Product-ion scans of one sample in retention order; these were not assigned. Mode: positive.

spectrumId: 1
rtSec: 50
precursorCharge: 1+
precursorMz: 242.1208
masses: [224.178, 182.111, 225.127, 201.066, 184.142, 207.221, 149.157, 206.002, 179.162, 197.053, 215.105, 199.103, 86.107, 138.160, 95.090, 196.088, 82.898, 112.000, 156.954, 110.087]
heights: [100, 67, 47, 34, 24, 23, 18, 17, 15, 12, 11, 11, 7, 7, 6, 5, 4, 3, 3, 2]

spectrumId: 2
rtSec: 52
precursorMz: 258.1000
masses: [241.087, 99.050, 240.216, 226.211, 217.112, 216.262, 199.089, 124.143, 170.967, 212.181, 138.877, 172.168, 130.997, 83.032, 125.107, 158.021, 223.204, 186.152, 188.185, 121.101, 93.999, 142.016, 97.097, 112.002]
heights: [100, 37, 29, 18, 17, 16, 9, 8, 7, 6, 6, 6, 6, 5, 5, 4, 4, 4, 4, 3, 3, 2, 2, 2]

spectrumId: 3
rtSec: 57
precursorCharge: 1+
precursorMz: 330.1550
masses: [207.047, 313.244, 185.927, 312.334, 272.313, 145.041, 271.216, 258.311, 165.093, 238.213, 244.096, 286.991, 254.139, 267.233, 289.052, 187.168, 190.132, 193.067, 124.138, 134.879, 315.075, 157.207, 269.981, 198.085, 188.235, 268.273, 240.260, 295.233, 290.963, 238.983, 166.127, 179.043, 273.027, 287.984, 125.037, 121.000]
heights: [100, 25, 24, 21, 18, 8, 7, 7, 7, 7, 5, 5, 5, 5, 5, 4, 4, 4, 3, 3, 3, 3, 3, 2, 2, 2, 2, 2, 2, 2, 2, 2, 2, 2, 2, 2]

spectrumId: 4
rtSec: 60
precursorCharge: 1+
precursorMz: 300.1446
masses: [283.139, 282.110, 106.035, 254.231, 257.148, 241.021, 258.191, 123.008, 242.052, 164.921, 265.163, 258.991, 232.028, 186.080, 173.083, 116.088, 112.967, 128.096, 212.259, 168.141, 238.187, 247.179, 209.022, 97.108, 112.097, 208.006, 138.083, 268.287, 118.871, 279.987, 185.155, 270.050, 115.072, 180.173]
heights: [100, 50, 20, 18, 17, 14, 14, 13, 11, 11, 10, 9, 8, 8, 6, 6, 5, 5, 5, 5, 4, 4, 4, 3, 3, 3, 3, 3, 2, 2, 2, 2, 2, 2]

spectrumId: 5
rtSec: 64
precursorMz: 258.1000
masses: [241.264, 99.027, 186.077, 213.924, 224.203, 223.114, 158.195, 156.064, 213.123, 217.087, 81.015, 199.209, 168.974, 159.160, 230.229, 204.867, 202.252, 179.018, 222.160, 215.177]
heights: [100, 63, 15, 14, 14, 12, 10, 10, 8, 7, 6, 6, 5, 5, 3, 3, 2, 2, 2, 2]

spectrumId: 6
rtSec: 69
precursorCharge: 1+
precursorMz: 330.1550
masses: [207.103, 186.076, 313.260, 272.201, 266.961, 245.020, 165.059, 106.001, 255.100, 169.063, 151.130, 271.184, 285.196, 253.088, 256.294, 241.120, 272.984, 267.977, 258.129, 314.115, 259.128, 254.190, 244.181, 284.278, 124.120, 287.852, 223.047, 294.286, 283.265, 187.844, 93.098, 295.201, 187.103, 296.247, 199.078, 270.175]
heights: [100, 33, 22, 20, 13, 11, 10, 6, 6, 5, 5, 4, 4, 4, 4, 4, 4, 3, 3, 3, 3, 3, 3, 3, 3, 2, 2, 2, 2, 1, 1, 1, 1, 1, 1, 1]

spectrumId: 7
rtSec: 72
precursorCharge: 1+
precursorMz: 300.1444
masses: [283.031, 282.154, 168.003, 241.144, 240.219, 255.235, 237.098, 96.965, 258.297, 111.061, 225.169, 92.948, 223.114, 123.014, 236.186, 265.096, 258.904, 133.164, 254.066, 106.056, 127.116, 239.269, 140.024, 271.219, 264.171, 219.188, 226.049, 197.007, 165.001, 95.028, 227.167, 267.942, 256.168, 155.185, 245.922, 125.892]
heights: [100, 53, 16, 9, 8, 8, 7, 7, 7, 6, 6, 5, 5, 5, 5, 5, 5, 4, 4, 4, 4, 3, 3, 3, 3, 3, 3, 3, 2, 2, 2, 2, 2, 2, 2, 2]

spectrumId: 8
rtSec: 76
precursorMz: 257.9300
masses: [241.123, 240.184, 239.232, 223.118, 99.043, 199.058, 155.128, 167.969, 216.895, 222.118, 197.098, 198.155, 199.880, 243.169, 84.988, 92.962, 170.088, 214.047, 229.196, 151.091, 136.017, 183.134, 212.155, 101.021, 196.131, 127.049, 180.042, 163.198, 111.067, 230.180, 138.111, 212.948, 186.016, 122.937, 185.131, 167.178]
heights: [100, 97, 92, 47, 18, 17, 15, 15, 13, 13, 11, 11, 10, 10, 10, 9, 8, 7, 7, 6, 5, 5, 5, 4, 4, 4, 4, 4, 4, 3, 3, 3, 2, 2, 2, 1]

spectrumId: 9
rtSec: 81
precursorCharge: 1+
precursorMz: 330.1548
masses: [207.174, 313.173, 186.108, 272.060, 312.118, 289.021, 288.221, 186.934, 223.991, 295.360, 187.971, 268.101, 252.063, 258.186, 286.341, 215.121, 183.226, 266.927, 284.234, 123.144, 270.907, 242.303, 285.083, 305.880, 79.070, 180.091, 254.138, 203.202, 298.290, 269.822, 294.747, 239.175, 171.921, 107.914, 124.103, 282.253]
heights: [100, 37, 24, 24, 20, 7, 6, 6, 5, 5, 5, 5, 5, 4, 4, 3, 3, 3, 3, 3, 3, 3, 2, 2, 2, 2, 2, 2, 2, 2, 1, 1, 1, 1, 1, 1]

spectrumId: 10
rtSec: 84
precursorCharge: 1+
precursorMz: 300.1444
masses: [283.192, 282.145, 212.179, 168.058, 258.137, 272.153, 249.069, 194.167, 254.245, 226.187, 210.155, 281.287, 114.055, 183.169, 87.069, 97.129, 290.083, 259.067, 241.188, 190.138, 186.086, 252.225, 113.148, 162.812, 222.110, 244.153, 103.095, 100.070]
heights: [100, 55, 23, 21, 21, 12, 11, 10, 9, 9, 8, 8, 7, 6, 6, 6, 6, 5, 5, 5, 4, 4, 4, 4, 3, 3, 3, 3]

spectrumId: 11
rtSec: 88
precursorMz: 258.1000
masses: [241.127, 240.158, 99.004, 213.068, 215.787, 168.146, 178.853, 181.158, 199.193, 196.186, 230.213, 216.882, 140.015, 197.899, 184.032, 199.980, 155.187, 229.112, 130.031, 214.096, 104.097, 135.077, 193.994, 152.016, 120.871]
heights: [100, 77, 73, 22, 20, 17, 17, 16, 16, 13, 12, 10, 10, 10, 9, 7, 6, 6, 5, 5, 4, 4, 3, 2, 2]

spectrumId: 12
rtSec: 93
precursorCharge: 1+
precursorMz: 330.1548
masses: [207.134, 186.070, 313.110, 312.097, 272.233, 266.901, 270.173, 249.127, 295.347, 284.255, 271.057, 244.988, 145.138, 258.234, 187.085, 289.150, 277.893, 285.310, 124.157, 172.178, 73.028, 242.033, 253.109, 303.185, 101.065, 137.825, 169.201, 288.211, 96.988, 125.144, 219.186, 213.110, 111.071, 307.127, 200.199]
heights: [100, 26, 22, 17, 11, 8, 6, 5, 5, 4, 4, 4, 4, 3, 3, 3, 3, 3, 2, 2, 2, 2, 2, 2, 2, 1, 1, 1, 1, 1, 1, 1, 1, 1, 1]

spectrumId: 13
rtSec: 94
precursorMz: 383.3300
masses: [364.941, 284.793, 366.042, 322.899, 156.900, 247.202, 253.141, 199.187, 163.029, 136.936, 347.295, 295.192, 207.112, 221.165, 239.043, 243.210, 257.176, 273.164, 321.234, 183.137, 165.040, 339.186, 135.015, 196.954, 313.108, 262.992, 271.138, 171.141, 269.021, 81.054, 337.126, 147.060, 120.974, 106.938, 299.125, 159.022]
heights: [100, 43, 13, 12, 8, 7, 7, 4, 4, 4, 3, 3, 3, 3, 3, 3, 3, 3, 3, 3, 3, 3, 2, 2, 2, 2, 2, 2, 2, 2, 2, 2, 2, 2, 2, 2]

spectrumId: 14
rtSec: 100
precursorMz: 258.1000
masses: [241.069, 98.983, 240.121, 216.228, 216.933, 223.172, 162.180, 92.975, 215.120, 144.981, 197.198, 97.093, 171.100, 214.159, 110.048, 167.992, 138.150, 174.103, 125.033, 213.063, 111.134, 123.889, 200.964, 176.117, 129.093]
heights: [100, 40, 38, 20, 19, 18, 11, 8, 6, 3, 3, 3, 3, 3, 3, 3, 3, 2, 2, 2, 2, 2, 1, 1, 1]

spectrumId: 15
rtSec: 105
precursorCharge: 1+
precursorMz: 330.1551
masses: [207.188, 313.214, 185.926, 312.274, 272.310, 295.162, 253.301, 266.898, 257.923, 287.270, 271.204, 268.335, 254.218, 270.257, 259.013, 256.256, 288.302, 145.021, 177.170, 289.216, 245.144, 93.020, 283.744, 188.180, 159.125, 254.954, 232.051, 184.142, 99.100, 296.986, 138.002, 223.143, 121.019, 239.172, 240.213, 285.109]
heights: [100, 39, 29, 18, 16, 11, 10, 9, 8, 7, 5, 5, 5, 5, 5, 5, 4, 4, 4, 4, 4, 4, 3, 3, 3, 3, 2, 2, 2, 2, 2, 2, 2, 2, 2, 2]

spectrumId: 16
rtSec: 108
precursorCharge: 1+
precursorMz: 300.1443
masses: [282.202, 283.214, 241.093, 152.156, 266.055, 254.199, 212.130, 256.206, 239.964, 193.186, 262.947, 260.156, 99.038, 265.074, 232.085, 257.840, 154.120, 284.249, 238.062, 170.195, 213.245, 197.020, 106.025, 98.070, 135.046, 246.274, 281.332, 183.078, 101.086, 111.003]
heights: [100, 64, 21, 19, 19, 15, 13, 12, 12, 10, 9, 8, 8, 8, 7, 5, 5, 5, 5, 4, 4, 4, 4, 4, 3, 3, 3, 3, 2, 2]

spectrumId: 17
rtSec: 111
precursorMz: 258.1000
masses: [241.210, 98.974, 216.920, 215.904, 180.115, 198.162, 223.178, 183.059, 171.895, 138.017, 178.227, 186.021, 175.176, 101.103, 221.907, 97.025, 117.902, 148.152, 106.040, 219.981, 159.012, 176.064, 234.893, 215.143, 242.797, 141.186, 121.970, 219.173]
heights: [100, 35, 30, 16, 9, 8, 7, 6, 6, 5, 5, 4, 4, 4, 4, 4, 3, 3, 3, 3, 3, 3, 3, 2, 2, 2, 2, 1]

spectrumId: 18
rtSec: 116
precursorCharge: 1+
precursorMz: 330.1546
masses: [207.075, 186.144, 313.181, 312.187, 272.145, 285.143, 123.988, 206.233, 270.036, 253.028, 295.236, 289.792, 165.165, 270.948, 187.144, 240.157, 284.157, 209.044, 307.943, 203.158, 145.100, 238.231, 197.162, 245.002, 157.047, 73.015, 258.220, 256.178, 146.125, 200.184, 215.097, 259.012, 219.089, 246.838, 146.838, 143.007]
heights: [100, 26, 22, 17, 13, 7, 5, 5, 5, 5, 4, 4, 4, 4, 4, 3, 3, 3, 3, 3, 3, 2, 2, 2, 2, 2, 2, 2, 2, 2, 1, 1, 1, 1, 1, 1]

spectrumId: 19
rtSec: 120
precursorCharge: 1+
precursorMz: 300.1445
masses: [283.225, 282.218, 240.213, 97.017, 168.176, 254.269, 122.007, 106.043, 165.076, 180.110, 241.017, 220.226, 208.954, 144.094, 202.839, 253.098, 255.204, 101.007, 236.784, 255.975, 223.171, 123.101, 284.012, 235.133, 168.838, 129.098, 242.001, 95.074, 137.028, 205.177, 199.065, 125.963, 243.166, 199.841, 180.910, 133.916]
heights: [100, 70, 24, 16, 12, 10, 10, 10, 8, 8, 8, 6, 6, 6, 6, 5, 4, 4, 4, 4, 4, 4, 4, 3, 3, 3, 3, 3, 3, 3, 3, 2, 2, 2, 2, 2]

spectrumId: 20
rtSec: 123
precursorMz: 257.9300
masses: [241.200, 240.182, 184.022, 182.143, 239.166, 201.085, 213.030, 161.133, 216.870, 242.021, 111.937, 222.067, 143.040, 175.165, 230.192, 138.158, 153.135, 98.936, 210.136, 109.956, 147.010, 236.863, 101.016, 180.110, 164.078, 173.170, 168.081, 132.030, 218.210, 69.097, 149.162, 198.215, 170.194, 157.179, 197.010, 228.012]
heights: [100, 54, 23, 22, 20, 18, 14, 13, 12, 10, 9, 9, 9, 8, 8, 8, 8, 8, 7, 7, 7, 6, 6, 5, 4, 4, 4, 4, 4, 4, 3, 3, 3, 2, 2, 2]

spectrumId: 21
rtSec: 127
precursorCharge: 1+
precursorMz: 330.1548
masses: [207.087, 313.201, 272.227, 186.124, 312.226, 295.213, 187.056, 271.300, 311.341, 154.094, 288.994, 157.046, 258.114, 251.983, 286.954, 169.131, 181.898, 313.948, 166.163, 145.124, 208.025, 268.278, 269.319, 308.850, 183.056, 284.159, 266.904, 244.965, 252.934, 73.026, 148.111, 257.200, 247.008, 185.135, 153.109, 230.939]
heights: [100, 26, 24, 22, 15, 7, 6, 6, 6, 5, 5, 5, 3, 3, 3, 3, 3, 3, 3, 3, 3, 2, 2, 2, 2, 2, 2, 2, 2, 2, 2, 1, 1, 1, 1, 1]

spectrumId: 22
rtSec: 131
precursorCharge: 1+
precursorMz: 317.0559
masses: [299.026, 270.984, 289.109, 299.972, 256.140, 272.053, 289.994, 256.871, 284.925, 239.014, 240.070, 190.964, 189.133, 279.083, 255.293, 120.996, 272.849, 228.906, 167.128, 281.178, 188.024, 228.045, 253.909, 286.112, 235.187, 274.986, 226.840, 302.771, 245.200, 109.040, 135.080, 142.977, 217.182, 194.048]
heights: [100, 90, 46, 9, 8, 8, 7, 7, 6, 4, 4, 3, 3, 3, 3, 3, 3, 3, 3, 3, 3, 3, 2, 2, 2, 2, 2, 2, 2, 1, 1, 1, 1, 1]

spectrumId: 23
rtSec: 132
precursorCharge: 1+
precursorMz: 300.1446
masses: [283.034, 236.962, 268.945, 282.088, 256.062, 219.102, 223.088, 205.051, 238.148, 253.985, 240.197, 274.252, 197.082, 240.969, 265.238, 168.943, 271.163, 228.988, 168.061, 272.251, 226.274, 218.077, 201.087, 147.104, 220.093, 243.146, 225.263, 121.041, 264.207, 199.078, 98.909, 179.081, 196.096, 255.093, 276.992, 98.077]
heights: [100, 70, 63, 49, 15, 15, 12, 7, 6, 6, 6, 5, 4, 4, 4, 4, 3, 3, 3, 3, 3, 2, 2, 2, 2, 2, 2, 2, 2, 2, 2, 2, 2, 1, 1, 1]

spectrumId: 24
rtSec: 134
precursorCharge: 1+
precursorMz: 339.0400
masses: [280.910, 321.188, 311.018, 303.130, 294.989, 322.290, 293.156, 274.910, 261.004, 251.152, 265.234, 246.989, 209.001, 304.132, 169.042, 279.014, 320.302, 307.134, 227.045, 297.227, 277.029, 125.965, 181.110, 282.123, 153.129, 240.135, 110.997, 235.019, 221.111, 229.094, 193.181, 289.197, 98.991, 157.000, 204.991, 212.208]
heights: [100, 64, 42, 18, 14, 13, 13, 11, 7, 7, 6, 6, 5, 4, 4, 4, 4, 4, 4, 4, 3, 3, 3, 3, 3, 2, 2, 2, 2, 2, 2, 2, 2, 2, 1, 1]

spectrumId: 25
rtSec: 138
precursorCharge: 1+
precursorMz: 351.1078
masses: [211.226, 333.333, 332.386, 305.312, 293.004, 218.135, 334.168, 163.046, 306.042, 210.229, 319.134, 315.192, 309.167, 239.010, 331.391, 93.019, 302.346, 156.024, 209.139, 252.084, 172.126, 133.032, 233.136, 308.146, 313.034, 147.172, 276.246, 303.360, 306.853, 219.278, 211.846, 127.170, 164.019, 191.145, 205.181, 286.877]
heights: [100, 76, 68, 57, 52, 49, 47, 41, 39, 39, 37, 25, 25, 24, 22, 20, 20, 18, 18, 15, 15, 15, 13, 12, 12, 12, 11, 11, 11, 10, 9, 9, 8, 8, 8, 7]

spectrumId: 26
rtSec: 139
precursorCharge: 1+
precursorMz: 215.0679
masses: [119.008, 101.043, 83.049, 165.022, 96.948, 71.078, 197.032, 183.079, 137.081, 185.095, 89.041]
heights: [100, 26, 16, 11, 11, 7, 5, 3, 3, 2, 1]

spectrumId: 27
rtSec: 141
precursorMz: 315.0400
masses: [283.003, 297.200, 287.207, 254.196, 255.137, 219.008, 187.065, 298.120, 284.169, 300.137, 296.168, 271.037, 181.808, 212.216, 189.146, 269.295, 265.168, 229.253, 191.149, 279.949, 274.201]
heights: [100, 47, 28, 8, 7, 5, 4, 3, 3, 3, 3, 2, 2, 2, 2, 1, 1, 1, 1, 1, 1]

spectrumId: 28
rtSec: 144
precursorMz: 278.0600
masses: [261.029, 200.040, 246.001, 229.002, 183.042, 186.091, 199.038, 260.020, 207.863, 152.942, 255.847, 96.076, 92.964, 240.286, 112.854, 146.997, 242.100, 169.131]
heights: [100, 89, 86, 82, 65, 26, 24, 21, 20, 19, 19, 19, 18, 18, 18, 18, 17, 17]

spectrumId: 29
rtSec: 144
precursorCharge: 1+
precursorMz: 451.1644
masses: [395.027, 387.080, 433.061, 394.245, 331.045, 377.034, 338.973]
heights: [100, 45, 43, 4, 4, 2, 1]

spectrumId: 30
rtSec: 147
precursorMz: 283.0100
masses: [177.005, 132.938, 89.025, 265.121, 195.094, 239.084, 221.050, 241.098, 229.122, 255.211, 223.178, 227.139, 237.108, 177.884, 247.119, 175.174, 151.097, 251.159, 266.032, 222.030, 224.185, 122.976]
heights: [100, 88, 54, 25, 16, 12, 10, 7, 4, 4, 2, 2, 2, 2, 2, 2, 2, 2, 1, 1, 1, 1]

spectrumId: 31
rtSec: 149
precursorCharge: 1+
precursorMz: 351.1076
masses: [333.036, 171.196, 293.225, 163.116, 218.030, 210.857, 172.218, 213.227, 219.250, 333.692, 309.047, 125.036, 191.877, 319.763, 319.052, 137.020, 169.090, 123.087, 315.233, 305.749, 194.230, 245.089, 307.182, 164.145, 88.071, 262.104]
heights: [100, 63, 46, 30, 25, 21, 18, 11, 10, 8, 7, 6, 6, 6, 6, 6, 5, 5, 5, 4, 4, 4, 4, 3, 3, 3]

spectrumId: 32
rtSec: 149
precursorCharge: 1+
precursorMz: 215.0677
masses: [118.947, 101.058, 83.023, 164.915, 96.935, 71.089, 196.991, 136.914, 185.045, 182.925]
heights: [100, 22, 17, 10, 9, 6, 3, 3, 3, 3]

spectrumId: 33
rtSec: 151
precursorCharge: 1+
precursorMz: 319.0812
masses: [301.066, 302.292, 258.790, 291.169, 177.178, 231.140, 191.204, 171.026, 201.258, 165.085, 245.170, 275.955, 152.986, 241.279, 287.110, 263.260, 255.249, 261.041, 246.917, 158.112, 237.068, 113.058, 281.018, 136.015]
heights: [100, 43, 36, 17, 17, 15, 14, 14, 13, 12, 12, 12, 11, 10, 9, 8, 7, 7, 6, 6, 5, 4, 4, 4]

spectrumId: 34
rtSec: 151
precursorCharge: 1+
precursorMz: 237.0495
masses: [204.960, 103.999, 118.955, 219.103, 163.190, 171.098, 159.015, 181.067, 170.073, 201.229, 218.073, 164.048, 177.082, 194.057, 87.120, 207.069, 139.056, 189.196, 138.039, 193.083, 180.168, 150.161, 228.870, 153.003, 179.110, 149.053, 109.010]
heights: [100, 28, 27, 25, 11, 9, 8, 4, 4, 4, 4, 3, 3, 3, 2, 2, 2, 2, 2, 2, 2, 1, 1, 1, 1, 1, 1]

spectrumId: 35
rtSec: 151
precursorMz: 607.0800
masses: [309.121, 315.037, 321.121, 277.131, 590.221, 322.130, 210.148, 323.133, 133.086, 567.965, 368.747, 94.875, 264.252, 302.781, 170.995, 140.134, 125.907]
heights: [100, 40, 23, 14, 2, 2, 1, 1, 1, 1, 1, 1, 1, 1, 1, 1, 1]

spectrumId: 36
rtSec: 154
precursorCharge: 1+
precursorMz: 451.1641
masses: [395.002, 387.072, 433.059, 236.962, 331.073, 393.998, 377.018, 391.184, 369.086, 339.037]
heights: [100, 52, 48, 6, 4, 2, 2, 1, 1, 1]

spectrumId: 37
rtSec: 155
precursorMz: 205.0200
masses: [188.077, 104.018, 149.095, 173.129, 172.179, 159.090, 145.104, 131.087, 92.878, 160.097, 119.018, 112.087, 129.033, 160.905]
heights: [100, 14, 12, 9, 8, 5, 4, 3, 2, 2, 1, 1, 1, 1]

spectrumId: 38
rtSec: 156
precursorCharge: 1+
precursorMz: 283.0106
masses: [133.030, 177.152, 89.095, 265.258, 195.218, 251.137, 266.187, 255.270, 239.234, 212.079, 250.201, 213.241, 223.159, 193.203, 151.113, 143.135, 267.998, 202.966, 150.159, 229.278, 241.128, 164.973, 166.080, 247.264, 175.113, 111.062, 155.094, 238.006, 145.002, 176.051, 191.107]
heights: [100, 59, 43, 29, 17, 9, 9, 7, 6, 6, 5, 4, 4, 4, 3, 3, 3, 3, 3, 3, 3, 3, 2, 2, 2, 2, 2, 2, 1, 1, 1]

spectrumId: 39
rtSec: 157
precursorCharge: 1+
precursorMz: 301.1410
masses: [283.154, 240.235, 269.117, 284.188, 255.170, 257.245, 219.150, 237.132, 167.942, 199.052, 105.042, 104.078, 223.074, 164.990, 191.232, 241.116, 171.216, 259.079, 245.219, 137.073, 210.014, 205.194, 270.214, 239.010, 227.044, 197.061, 128.970, 155.098, 213.156, 123.113, 255.999, 211.002, 237.917, 207.249, 198.080, 293.130]
heights: [100, 93, 55, 40, 30, 29, 24, 17, 12, 11, 8, 7, 7, 7, 7, 6, 6, 5, 5, 5, 5, 4, 4, 4, 4, 4, 4, 3, 3, 3, 3, 2, 2, 2, 2, 2]

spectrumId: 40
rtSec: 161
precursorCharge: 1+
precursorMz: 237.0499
masses: [204.971, 118.941, 163.033, 219.158, 104.060, 159.047, 218.110, 160.031, 109.059, 193.109, 122.976, 191.011, 202.011, 136.057, 104.946, 139.053, 95.015, 172.994, 207.130, 140.936, 150.827]
heights: [100, 22, 18, 16, 11, 6, 4, 4, 2, 2, 2, 2, 2, 2, 2, 2, 2, 1, 1, 1, 1]

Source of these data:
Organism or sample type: Homo sapiens
Acquired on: LTQ Velos ETD
This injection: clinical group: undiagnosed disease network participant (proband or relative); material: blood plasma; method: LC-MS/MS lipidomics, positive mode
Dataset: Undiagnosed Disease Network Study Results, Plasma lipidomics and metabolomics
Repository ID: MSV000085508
